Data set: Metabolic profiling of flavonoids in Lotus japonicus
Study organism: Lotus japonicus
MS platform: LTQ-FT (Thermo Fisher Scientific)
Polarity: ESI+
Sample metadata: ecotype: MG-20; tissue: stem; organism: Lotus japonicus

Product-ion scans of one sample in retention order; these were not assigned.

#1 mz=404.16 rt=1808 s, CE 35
strong (>30%): 224.95 228.95 246.95 332.92 368.88
medium (5-30%): 187.00 188.88 205.00 206.92 225.93 230.00 241.69 241.95 247.99 314.96 333.96 350.95 351.83 352.00 362.70 362.91 363.66 369.84 370.03 385.03 386.97
weak (<5%): 206.09 230.88

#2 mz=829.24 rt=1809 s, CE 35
strong (>30%): 286.96 432.88
medium (5-30%): 599.40 600.76 809.90 810.33
weak (<5%): 502.79 562.85 572.58 583.28 599.94 624.15 666.09 670.32 680.28 682.30 736.63 746.84 781.83 782.60 792.82 793.00 796.91 797.36 798.91 809.00 810.65 812.42

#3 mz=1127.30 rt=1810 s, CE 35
strong (>30%): 1067.54 1107.52
medium (5-30%): 996.50 1066.50 1068.51 1069.55 1097.45 1108.29 1108.60
weak (<5%): 432.87 433.14 787.43 865.49 900.51 900.73 995.42 997.36 997.60 1039.28 1039.59 1040.57 1063.72 1064.81 1065.54 1070.68 1097.71 1109.35 1111.03

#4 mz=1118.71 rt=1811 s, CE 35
strong (>30%): 684.95 685.17 970.73 971.08 972.09 972.28 1099.15 1101.29
medium (5-30%): 588.64 670.94 686.10 811.95 831.21 863.77 869.49 873.12 957.64 964.91 972.87 973.26 973.45 1073.85 1075.32 1076.48 1085.12 1088.52 1098.46 1098.59

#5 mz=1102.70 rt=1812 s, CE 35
strong (>30%): 665.24 666.29
medium (5-30%): 339.09 484.88 485.18 486.15 504.23 607.23 632.28 647.23 648.20 667.06 667.28 834.25 891.13 892.26 893.23 893.44 1043.12 1043.44 1044.24 1044.49 1045.06 1083.50 1084.06 1084.49
weak (<5%): 391.05 487.17

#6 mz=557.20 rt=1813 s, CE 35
strong (>30%): 377.75 540.04
medium (5-30%): 243.96 261.85 378.78 462.13 471.43 471.78 503.20 503.35 509.83 514.69 537.86 538.14 539.04 541.05 546.48
weak (<5%): 244.89 462.50 509.01 509.35 510.73 510.89 511.65 520.86 543.41 543.54 547.23

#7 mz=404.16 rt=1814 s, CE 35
strong (>30%): 205.00 229.00 246.99 332.92 350.96 369.03
medium (5-30%): 187.05 188.96 206.05 210.99 224.95 230.02 230.98 248.04 248.91 265.88 314.91 333.74 333.99 351.98 363.73 370.00
weak (<5%): 266.08 315.87 362.86 385.02 386.65 386.94

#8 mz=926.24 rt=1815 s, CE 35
strong (>30%): 493.95
medium (5-30%): 314.00 331.80 332.01 494.91
weak (<5%): 286.90 314.79 315.00 657.05 694.18 746.48 809.77 810.71 850.33 851.90 861.75 870.86 879.14 881.97 884.63 888.85 894.39 903.09 904.36 907.28 907.41 908.22 908.84

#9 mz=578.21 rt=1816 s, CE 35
strong (>30%): 462.04 463.12 549.21 549.72
medium (5-30%): 307.06 335.32 344.74 344.95 367.24 374.98 393.00 410.98 490.62 520.47 520.75 521.24 533.72 546.96 547.24 548.64 550.23 558.88 559.71 568.13 569.06 569.36 569.65 570.22

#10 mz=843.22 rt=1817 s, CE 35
strong (>30%): 286.99 432.95
medium (5-30%): 477.87 601.89 663.16 663.32 680.75 681.07 710.61 711.26 711.70 711.91 712.09 712.66 713.30 767.14 805.86 807.04 819.71 820.30 823.77 824.13 824.78 825.11 832.67 833.36 833.60 834.31

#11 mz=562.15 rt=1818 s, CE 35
strong (>30%): 400.04 446.05 474.16 474.50 474.90 475.37
medium (5-30%): 281.98 401.04 428.06 447.05 465.10 475.81 476.49 511.77 512.07 512.57 512.83 544.08
weak (<5%): 447.99 464.88 465.38 466.17 466.50 506.64 512.37 546.70 550.19 550.37

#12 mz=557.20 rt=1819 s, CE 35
strong (>30%): 377.74 540.00
medium (5-30%): 243.96 261.86 378.77 541.00
weak (<5%): 226.09 245.00 262.91 378.36 381.10 394.73 394.97 443.86 456.14 456.33 462.14 462.40 465.44 471.55 471.81 503.96 505.09 537.91 538.93 543.22 546.71 547.37
